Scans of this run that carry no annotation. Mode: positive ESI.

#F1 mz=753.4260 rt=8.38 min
(88.081,9),
(685.436,100),
(686.442,48),
(687.443,12),
(688.450,2)

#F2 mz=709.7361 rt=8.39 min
(104.965,2),
(409.258,3),
(435.285,3),
(495.264,15),
(496.266,3),
(496.317,2),
(551.325,33),
(552.328,15),
(553.335,3),
(554.873,3),
(607.392,41),
(608.395,15),
(609.398,4),
(663.453,38),
(664.464,14),
(665.470,4),
(694.973,3),
(695.225,12),
(695.477,10),
(695.727,5),
(706.234,3),
(709.736,100)

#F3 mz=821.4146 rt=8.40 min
(158.132,7),
(685.437,100),
(686.439,52),
(687.445,12),
(688.446,2)

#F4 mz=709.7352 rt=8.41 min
(389.243,3),
(439.199,3),
(467.301,3),
(495.260,22),
(496.262,11),
(496.325,4),
(525.341,3),
(551.328,41),
(552.331,10),
(553.328,4),
(583.894,3),
(607.390,48),
(608.396,13),
(609.396,4),
(612.414,4),
(663.455,37),
(664.455,13),
(694.974,6),
(695.215,10),
(695.476,10),
(695.725,6),
(709.736,100)

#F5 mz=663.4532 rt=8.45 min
(172.963,3),
(240.952,6),
(383.133,10),
(384.140,5),
(439.197,41),
(440.199,15),
(495.263,100),
(496.265,50),
(497.273,5),
(519.246,3),
(551.325,54),
(552.327,29),
(607.391,26),
(608.389,16),
(661.370,4)

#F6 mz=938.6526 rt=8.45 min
(186.108,3),
(278.177,22),
(279.182,6),
(438.283,7),
(438.775,4),
(467.297,5),
(496.320,5),
(496.834,4),
(525.352,4),
(554.368,6),
(583.396,5),
(641.429,4),
(670.456,4),
(685.439,28),
(686.447,11),
(699.480,4),
(918.980,19),
(919.309,28),
(919.642,19),
(919.979,9),
(920.313,6),
(938.653,100)

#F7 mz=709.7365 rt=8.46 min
(409.257,2),
(415.931,3),
(495.265,18),
(496.271,4),
(525.349,3),
(525.845,3),
(551.328,28),
(552.331,9),
(554.377,3),
(554.869,2),
(607.392,29),
(608.394,9),
(609.404,3),
(641.438,3),
(663.454,30),
(664.459,10),
(665.463,4),
(694.974,5),
(695.227,15),
(695.475,8),
(695.729,4),
(709.735,100)

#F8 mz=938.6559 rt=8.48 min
(273.175,3),
(278.176,22),
(279.185,3),
(496.324,4),
(525.354,3),
(554.370,5),
(583.391,4),
(583.898,3),
(612.410,5),
(612.917,3),
(641.437,3),
(685.438,18),
(686.441,7),
(699.971,3),
(729.002,3),
(795.544,3),
(896.130,3),
(918.974,17),
(919.310,14),
(919.639,13),
(919.981,9),
(938.654,100)

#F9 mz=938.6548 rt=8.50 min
(278.177,26),
(279.177,2),
(438.288,4),
(438.787,4),
(467.301,4),
(496.319,3),
(525.343,3),
(525.849,5),
(554.368,4),
(554.874,3),
(612.416,4),
(641.434,5),
(685.439,8),
(686.435,3),
(699.488,4),
(728.496,3),
(918.970,15),
(919.302,15),
(919.639,13),
(919.969,8),
(927.396,3),
(938.655,100)

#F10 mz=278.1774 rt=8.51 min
(84.049,11),
(91.024,50),
(105.042,41),
(115.027,11),
(117.043,69),
(129.045,19),
(141.047,10),
(155.062,25),
(178.057,38),
(179.066,33),
(190.057,10),
(191.065,100),
(192.070,18),
(193.080,13),
(203.068,27),
(204.074,36),
(205.083,52),
(206.087,8),
(217.082,17),
(218.091,60),
(233.116,59),
(278.177,25)

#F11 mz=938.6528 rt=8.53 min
(186.100,2),
(254.970,3),
(278.178,12),
(279.180,5),
(380.742,2),
(438.283,2),
(467.304,3),
(467.803,4),
(496.835,3),
(525.346,5),
(583.893,2),
(612.406,4),
(641.432,4),
(670.950,3),
(685.434,7),
(686.439,4),
(757.522,3),
(918.971,10),
(919.307,14),
(919.633,9),
(919.976,7),
(938.654,100)

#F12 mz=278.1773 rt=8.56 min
(91.023,43),
(103.025,16),
(105.041,49),
(115.025,17),
(117.044,73),
(129.045,29),
(155.063,51),
(178.058,27),
(179.065,49),
(180.067,13),
(191.066,100),
(192.071,22),
(193.083,26),
(203.067,37),
(204.075,42),
(205.084,60),
(217.082,13),
(218.092,74),
(219.095,12),
(233.116,75),
(234.119,19),
(278.177,30)

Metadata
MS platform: impact HD
This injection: run type: pooled QC
Title: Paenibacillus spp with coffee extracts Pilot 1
